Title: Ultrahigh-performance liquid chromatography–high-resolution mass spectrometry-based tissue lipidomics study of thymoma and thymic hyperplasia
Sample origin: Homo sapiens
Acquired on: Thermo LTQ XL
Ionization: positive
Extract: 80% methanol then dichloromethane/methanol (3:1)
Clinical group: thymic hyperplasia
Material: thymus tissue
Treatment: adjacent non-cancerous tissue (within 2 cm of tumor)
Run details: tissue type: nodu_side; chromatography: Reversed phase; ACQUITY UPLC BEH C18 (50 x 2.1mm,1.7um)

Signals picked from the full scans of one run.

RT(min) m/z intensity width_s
7.14 664.457 1.9e3 9
7.14 432.414 1.7e3 9
7.14 315.438 1.6e3 19
7.14 191.023 1.5e3 12
7.16 429.343 4.1e3 23
7.16 144.065 2.2e3 21
7.16 124.058 1.9e3 32
7.16 296.259 1.8e3 16
7.16 684.202 1.8e3 43
7.18 710.517 5.2e3 69
7.18 168.123 4.1e3 23
7.18 273.494 2.9e3 89
7.18 168.016 2.8e3 149
7.18 210.197 2.0e3 45
7.18 328.285 2.0e3 19
7.18 370.295 2.0e3 20
7.18 357.355 1.7e3 8
7.18 160.181 1.6e3 12
7.18 322.238 1.6e3 50
7.18 104.126 1.6e3 21
7.18 429.241 1.6e3 24
7.20 117.138 5.5e3 83
7.20 200.091 4.9e3 9
7.20 429.447 1.9e3 32
7.21 429.377 5.4e3 14
7.21 384.326 5.0e3 29
7.21 966.019 3.1e3 19
7.21 116.126 2.4e3 26
7.23 431.418 2.5e3 24
7.23 124.087 2.1e3 28
7.23 237.096 1.9e3 23
7.23 188.128 1.8e3 13
7.25 464.372 2.6e3 23
7.25 392.293 1.9e3 7
7.25 845.887 1.9e3 7
7.25 488.394 1.9e3 44
7.25 137.071 1.7e3 8
7.25 144.081 1.7e3 8
7.25 177.103 1.6e3 9
7.25 318.943 1.6e3 23
